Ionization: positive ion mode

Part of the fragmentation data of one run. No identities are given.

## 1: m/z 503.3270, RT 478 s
strong (>30%): 459.336 503.327
medium (5-30%): 389.257 460.339

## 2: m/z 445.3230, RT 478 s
strong (>30%): 81.073 91.058 93.075 95.090 105.074 107.090 117.074 119.091 129.073 133.105 141.075 143.090 145.106 155.092 157.106 169.108 183.121 185.135 195.125 197.138 199.156 209.140
medium (5-30%): 79.060 109.136 131.090 142.082 223.159 251.194

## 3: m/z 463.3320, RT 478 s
strong (>30%): 91.059 93.074 105.074 107.089 119.090 131.091 133.106 143.091 145.107 159.123 183.123 185.138
medium (5-30%): 79.057 81.073 95.089 117.075 129.074 141.071 142.085 147.122 157.106 169.111 171.122 181.106 182.112 195.122 209.137 211.156

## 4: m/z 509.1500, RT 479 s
strong (>30%): 390.086
medium (5-30%): 86.100 291.977 292.982 293.986 305.992 334.022 348.041 391.089 392.086 445.121
weak (<5%): 294.987

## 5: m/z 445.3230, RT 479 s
strong (>30%): 91.057 93.075 95.092 105.075 107.092 117.074 119.091 128.065 131.092 133.103 142.078 143.090 145.107 155.090 157.108 159.122 167.092 169.104 171.122 181.107 183.123 195.125 207.123 235.154 277.209
medium (5-30%): 129.072 153.073 193.110

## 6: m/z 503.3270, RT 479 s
strong (>30%): 459.336
medium (5-30%): 151.052 197.141 197.210 389.265 390.262 394.202 407.794 430.246 441.296 457.124 460.332 461.346 467.294 503.323
weak (<5%): 86.100 105.037 133.098 185.139 248.197 289.093 389.251 443.814

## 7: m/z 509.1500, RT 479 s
strong (>30%): 390.086
medium (5-30%): 292.983 293.990 305.990 320.010 334.022 348.039 391.091 392.081
weak (<5%): 252.962 291.982 307.994

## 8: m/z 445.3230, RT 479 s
strong (>30%): 81.074 91.057 93.076 95.089 105.076 107.091 117.073 119.090 128.070 131.090 143.090 145.105 147.122 155.092 157.107 159.120 169.104 171.121 181.112 183.124 195.121 197.138 223.157
medium (5-30%): 109.107 133.105 187.153 211.158 237.171

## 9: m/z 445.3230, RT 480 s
strong (>30%): 91.058 93.074 105.074 107.089 117.071 119.090 131.089 143.092 145.106 155.091 183.121 195.125
medium (5-30%): 77.043 81.072 95.089 129.068 141.073 142.083 156.098 157.106 159.122 169.106 171.125 181.108 185.135 209.140 223.156 235.154

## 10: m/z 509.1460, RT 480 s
strong (>30%): 390.087
medium (5-30%): 291.977 292.979 293.991 305.993 307.995 334.024 348.038 391.088 392.084
weak (<5%): 320.007

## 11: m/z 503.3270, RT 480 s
strong (>30%): 459.337 503.330
medium (5-30%): 106.076 135.087 154.082 163.081 169.145 198.141 201.141 219.092 286.229 290.213 334.240 342.243 357.125 389.228 389.281 460.333 462.321
weak (<5%): 84.052 93.072 121.107 196.118 227.124 229.123 263.192 282.227 324.217

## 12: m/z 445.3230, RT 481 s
strong (>30%): 79.059 91.058 93.074 95.092 105.074 107.090 117.075 119.091 121.105 129.076 130.078 131.090 133.106 143.092 145.107 155.089 156.101 157.105 159.117 171.120 173.134 183.121 185.140 195.122 197.141 209.139 223.153 235.155
